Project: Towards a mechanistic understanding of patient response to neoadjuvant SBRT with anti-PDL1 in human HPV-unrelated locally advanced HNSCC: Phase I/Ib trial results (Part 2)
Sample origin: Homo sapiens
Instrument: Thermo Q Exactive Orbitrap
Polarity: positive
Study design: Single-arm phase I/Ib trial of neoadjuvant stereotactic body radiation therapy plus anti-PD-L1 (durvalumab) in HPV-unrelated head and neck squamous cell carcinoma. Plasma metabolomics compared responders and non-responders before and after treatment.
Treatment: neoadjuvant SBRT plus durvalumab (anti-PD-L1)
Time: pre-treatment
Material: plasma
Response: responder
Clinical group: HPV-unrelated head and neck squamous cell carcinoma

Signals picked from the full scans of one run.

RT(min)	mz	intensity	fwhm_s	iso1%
3.80	378.242	1.1e5	4	-
3.80	315.929	1.0e5	4	-
3.80	204.011	9.5e4	7	-
3.80	434.305	9.2e4	4	-
3.80	785.652	8.7e4	3	-
3.80	81.996	7.0e4	2	-
3.80	114.519	2.9e5	4	-
3.80	225.972	2.2e5	5	-
3.80	310.161	2.2e5	3	-
3.80	407.756	1.9e5	4	-
3.80	131.021	1.6e5	11	-
3.80	225.986	1.5e5	6	-
3.80	134.530	1.4e5	7	-
3.80	129.524	1.3e5	4	-
3.80	95.003	1.1e5	4	-
3.80	108.523	1.1e5	6	-
3.80	108.524	1.0e5	2	-
3.80	311.161	9.3e4	4	-
3.80	430.747	8.6e4	2	-
3.80	186.000	8.5e4	2	-
3.80	134.032	8.0e4	5	-
3.82	243.002	1.4e5	11	-
3.82	119.514	1.0e5	8	-
3.82	115.516	1.9e5	6	-
3.82	431.755	1.1e5	4	-
3.82	342.015	1.1e5	9	-
3.82	239.117	9.8e4	6	-
3.82	131.521	9.5e4	3	-
3.82	527.004	9.4e4	3	-
3.82	108.961	9.3e4	7	-
3.82	133.063	9.1e4	8	-
3.82	92.037	7.9e4	2	-
3.83	166.989	3.1e5	6	-
3.83	420.763	3.1e5	5	-
3.83	525.008	2.9e5	5	-
3.83	166.980	2.7e5	7	-
3.83	69.993	2.5e5	3	-
3.83	81.045	2.5e5	10	-
3.83	407.249	2.2e5	5	-
3.83	400.265	1.8e5	5	-
3.83	432.763	1.7e5	4	-
3.83	95.060	1.7e5	11	-
3.83	173.030	1.5e5	7	-
3.83	131.023	1.5e5	8	-
3.83	419.755	1.4e5	3	-
3.83	478.328	1.2e5	7	-
3.83	202.509	1.2e5	6	-
3.83	193.999	1.1e5	16	-
3.83	72.937	1.0e5	3	-
3.83	482.984	9.9e4	12	-
3.83	141.951	9.9e4	9	-
3.83	116.517	9.4e4	4	-
3.83	488.961	9.1e4	5	-
3.83	343.852	7.5e4	4	-
3.84	484.980	1.7e5	4	-
3.84	483.981	1.5e5	5	-
3.84	132.056	1.3e5	14	-
3.84	209.025	9.1e4	7	-
3.84	87.509	8.7e4	4	-
3.85	177.087	1.5e5	9	-
3.85	108.517	1.2e5	4	-
3.85	235.092	6.6e4	3	-
3.85	202.010	1.1e5	15	-
3.85	70.991	1.1e5	3	-
3.86	344.014	2.7e5	7	-
3.86	118.028	2.2e5	6	-
3.86	369.351	1.3e5	10	-
3.86	209.018	1.3e5	7	-
3.86	140.011	1.2e5	20	-
3.86	88.112	1.1e5	4	-
3.86	526.008	9.0e4	4	-
3.86	161.494	8.9e4	3	-
3.86	150.128	6.9e4	3	-
3.86	123.955	5.7e4	2	-
3.86	285.908	3.0e5	7	-
3.86	302.019	1.7e5	6	-
3.86	118.527	1.6e5	4	-
3.86	367.991	1.2e5	7	-
3.86	121.958	1.1e5	11	-
3.87	70.492	2.1e5	9	-
3.87	329.030	1.1e5	6	-
3.87	517.958	1.0e5	11	-
3.88	132.032	2.3e5	8	-
3.88	105.963	6.3e4	3	-
3.89	151.950	1.1e5	15	-
3.89	176.996	5.7e4	4	-
3.89	325.937	1.6e5	6	-
3.89	183.985	1.6e5	2	-
3.89	194.096	1.5e5	7	-
3.89	286.906	1.2e5	8	-
3.89	227.015	1.0e5	7	-
3.89	419.754	8.7e4	4	-
3.90	72.937	2.3e5	4	-
3.90	92.503	2.0e5	13	-
3.90	254.915	1.3e5	6	-
3.90	200.990	9.6e4	1	-
3.90	109.989	9.4e4	6	-
3.90	145.170	8.3e4	6	-
3.90	119.957	7.6e4	16	-
3.90	313.907	7.6e4	3	-
